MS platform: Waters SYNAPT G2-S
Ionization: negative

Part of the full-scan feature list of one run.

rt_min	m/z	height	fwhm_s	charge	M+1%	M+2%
3.29	146.960	4.1e2	57	-	-	-
3.37	431.146	2.4e3	20	-	-	-
3.37	275.020	2.3e3	24	-	-	-
3.37	128.035	1.1e3	42	-	-	-
3.37	251.089	1.1e3	20	-	-	-
3.37	307.111	6.6e2	37	-	-	-
3.37	419.186	5.9e2	25	-	-	-
3.37	485.192	3.7e2	53	-	-	-
3.43	451.114	2.1e3	25	-	-	-
3.43	313.034	2.0e3	17	-	-	-
3.43	497.189	1.5e3	45	-	-	-
3.43	267.156	1.1e3	24	-	-	-
3.43	515.201	6.3e2	60	-	-	-
3.49	447.179	2.0e3	45	-	-	-
3.49	253.104	1.6e3	25	-	-	-
3.49	267.120	1.4e3	28	-	-	-
3.49	455.147	7.5e2	53	-	-	-
3.49	494.159	6.3e2	37	-	-	-
3.49	387.102	5.5e2	28	-	-	-
3.57	419.125	2.1e3	60	-	-	-
3.57	217.046	1.4e3	20	-	-	-
3.57	258.132	1.4e3	37	-	-	-
3.57	318.134	1.1e3	53	-	-	-
3.57	497.181	9.0e2	25	-	-	-
3.57	435.120	7.0e2	25	-	-	-
3.57	137.060	5.1e2	25	-	-	-
3.62	303.102	2.0e3	28	-	-	-
3.62	273.004	1.7e3	24	-	-	-
3.62	285.168	1.5e3	20	-	-	-
3.62	485.156	1.1e3	33	-	-	-
3.62	435.180	7.0e2	57	-	-	-
3.70	301.033	2.4e3	17	-	-	-
3.70	431.088	2.3e3	21	-	-	-
3.70	392.176	1.3e3	28	-	-	-
3.70	317.156	6.7e2	35	-	-	-
3.70	280.113	4.5e2	28	-	-	-
3.70	532.161	4.4e2	33	-	-	-
3.76	407.185	2.4e3	37	-	-	-
3.76	381.112	2.0e3	24	-	-	-
3.76	413.137	2.0e3	32	-	-	-
3.76	403.116	1.9e3	13	-	-	-
3.76	384.124	1.2e3	15	-	-	-
3.76	395.128	7.4e2	40	-	-	-
3.76	403.093	7.2e2	17	-	-	-
3.76	414.116	7.2e2	28	-	-	-
3.76	487.113	6.3e2	40	-	-	-
3.76	499.073	5.8e2	37	-	-	-
3.76	111.008	4.8e2	102	-	-	-
3.84	157.013	2.2e3	25	-	-	-
3.84	495.110	1.9e3	24	-	-	-
3.84	239.126	1.5e3	40	-	-	-
3.84	317.135	1.4e3	17	-	-	-
3.84	527.097	1.3e3	37	-	-	-
3.84	197.117	1.2e3	28	-	-	-
3.84	103.004	1.2e3	50	-	-	-
3.84	781.271	7.4e2	49	-	-	-
3.84	393.206	6.7e2	20	-	-	-
3.84	607.135	5.0e2	32	-	-	-
3.84	538.058	4.6e2	25	-	-	-
3.90	229.142	2.4e3	17	-	-	-
3.90	453.131	2.1e3	17	-	-	-
3.90	779.257	1.7e3	25	-	-	-
3.90	400.150	9.0e2	28	-	-	-
3.90	549.148	6.4e2	20	-	-	-
3.90	669.083	6.3e2	25	-	-	-
3.90	483.177	5.9e2	35	-	-	-
3.90	290.102	4.8e2	15	-	-	-
3.90	151.922	4.8e2	60	-	-	-
3.90	378.142	4.5e2	24	-	-	-
3.96	499.207	1.4e3	28	-	-	-
3.96	495.104	1.3e3	32	-	-	-
3.96	457.198	5.8e2	37	-	-	-
3.96	421.104	5.4e2	73	-	-	-
4.04	295.113	9.0e2	17	-	-	-
4.10	177.127	2.3e3	12	-	-	-
4.10	309.129	1.8e3	20	-	-	-
4.10	242.994	1.3e3	32	-	-	-
4.10	179.070	1.3e3	28	-	-	-
4.10	528.106	1.3e3	33	1	35	-
4.10	780.261	1.0e3	20	-	-	-
4.10	249.111	5.9e2	57	-	-	-
4.10	299.018	4.6e2	28	-	-	-
4.18	375.160	2.4e3	37	-	-	-
4.18	765.277	2.2e3	12	-	-	-
4.18	356.112	1.5e3	17	-	-	-
4.18	819.251	3.9e2	42	-	-	-
4.24	241.105	2.1e3	37	-	-	-
4.24	287.019	1.3e3	20	-	-	-
4.24	263.087	8.4e2	28	-	-	-
4.24	213.112	6.2e2	53	-	-	-
4.32	531.069	2.0e3	24	-	-	-
4.32	533.024	1.5e3	15	-	-	-
4.32	825.252	1.4e3	24	-	-	-
4.32	189.091	1.2e3	42	-	-	-
4.32	553.054	1.0e3	15	-	-	-
4.32	523.071	5.9e2	25	-	-	-
4.38	445.163	1.6e3	33	-	-	-
4.38	364.043	1.4e3	29	-	-	-
4.38	475.151	1.3e3	12	-	-	-
4.38	281.099	1.2e3	20	-	-	-
4.43	225.110	1.8e3	20	-	-	-
4.43	443.148	1.3e3	25	-	-	-
4.43	318.134	6.3e2	29	-	-	-
4.43	199.132	5.3e2	25	-	-	-
4.43	461.192	4.4e2	44	-	-	-
4.43	435.214	3.6e2	33	-	-	-
4.51	399.102	2.0e3	20	-	-	-
4.51	473.193	4.1e2	40	-	-	-
4.57	191.106	2.4e3	40	-	-	-
4.57	411.196	2.3e3	32	1	31	-
4.57	285.077	2.2e3	17	-	-	-
4.57	385.162	2.1e3	32	-	-	-
4.57	334.128	1.7e3	49	-	-	-
4.57	346.128	7.4e2	40	-	-	-
4.65	569.075	2.2e3	45	-	-	-
4.65	327.104	2.1e3	20	-	-	-
4.65	449.079	1.4e3	17	-	-	-
4.65	502.095	1.2e3	25	-	-	-
4.65	841.234	4.8e2	37	-	-	-
4.71	185.117	2.0e3	20	-	-	-
4.79	449.195	2.3e3	15	-	-	-
4.79	490.068	2.0e3	45	-	-	-
4.79	269.098	1.2e3	37	-	-	-
4.79	457.163	4.1e2	28	-	-	-
4.79	186.927	3.3e2	33	-	-	-
4.79	417.169	3.3e2	45	-	-	-
4.85	494.046	2.3e3	33	-	-	-
4.85	393.233	1.9e3	12	-	-	-
4.85	475.105	1.7e3	25	-	-	-
4.85	617.092	1.3e3	25	-	-	-
4.85	475.194	1.1e3	32	-	-	-
4.85	543.088	4.9e2	20	-	-	-
4.85	421.217	2.8e2	43	-	-	-
4.85	503.240	2.8e2	28	-	-	-
4.91	289.066	1.3e3	23	-	-	-
4.91	395.128	7.0e2	15	-	-	-
4.91	267.158	6.3e2	15	-	-	-
4.91	295.114	4.2e2	28	-	-	-
4.91	397.853	4.2e2	45	-	-	-
5.05	447.180	2.0e3	16	-	-	-
5.05	611.257	1.8e3	13	-	-	-
5.05	225.111	1.5e3	16	-	-	-
5.05	519.141	1.2e3	16	-	-	-
5.05	347.203	1.1e3	53	-	-	-
5.05	101.941	9.1e2	274	-	-	-
5.05	179.071	6.6e2	23	-	-	-
5.05	243.878	6.2e2	81	-	-	-
5.05	259.179	6.1e2	65	-	-	-
5.05	247.094	6.0e2	48	-	-	-
5.05	469.162	6.0e2	23	-	-	-
5.05	384.929	4.4e2	36	-	-	-
5.05	263.100	4.2e2	72	-	-	-
5.05	491.146	3.4e2	33	-	-	-
5.05	310.927	2.9e2	43	-	-	-
5.05	161.925	1.8e2	32	-	-	-
5.12	333.088	2.0e3	33	-	-	-
5.12	327.072	1.2e3	25	-	-	-
5.12	434.204	8.3e2	40	-	-	-
5.12	279.121	7.2e2	23	-	-	-
5.12	289.882	5.5e2	105	-	-	-
5.12	325.150	3.2e2	16	-	-	-
5.18	341.153	1.7e3	32	-	-	-
5.18	413.211	1.5e3	32	-	-	-
5.18	441.168	1.2e3	28	-	-	-
5.18	341.029	1.0e3	25	-	-	-
5.18	301.069	9.4e2	32	-	-	-
5.18	635.048	8.6e2	25	-	-	-
5.18	429.132	7.8e2	36	-	-	-
5.18	421.108	6.3e2	21	-	-	-
5.18	576.011	4.2e2	25	-	-	-
5.18	166.086	3.2e2	20	-	-	-
5.18	304.910	2.7e2	23	-	-	-
5.18	271.872	2.2e2	33	-	-	-
5.18	144.045	1.8e2	40	-	-	-
5.26	425.138	1.8e3	15	-	-	-
5.26	533.117	1.4e3	28	-	-	-
5.26	403.155	1.3e3	20	-	-	-
5.26	479.181	6.6e2	15	-	-	-
5.26	467.142	4.8e2	41	-	-	-
5.26	491.208	3.4e2	28	-	-	-
5.26	523.135	2.7e2	28	-	-	-
5.32	146.961	5.7e2	102	-	-	-
5.32	427.116	4.3e2	36	-	-	-
5.32	167.918	3.7e2	43	-	-	-
5.32	254.923	3.1e2	28	-	-	-
5.32	257.137	3.1e2	28	-	-	-
5.38	427.152	2.0e3	12	-	-	-
5.38	239.901	2.0e3	60	-	-	-
5.38	507.140	1.3e3	12	-	-	-
5.38	130.966	1.2e3	88	-	-	-
5.38	281.147	1.2e3	12	-	-	-
5.38	235.924	1.2e3	105	-	-	-
5.38	273.041	1.1e3	28	-	-	-
5.38	151.923	7.6e2	77	-	-	-
5.38	316.944	7.6e2	37	-	-	-
5.38	205.085	5.0e2	23	-	-	-
5.38	207.930	4.3e2	41	-	-	-
5.46	145.930	2.3e3	102	-	-	-
5.46	248.958	1.2e3	61	-	-	-
5.46	497.230	8.0e2	33	-	-	-
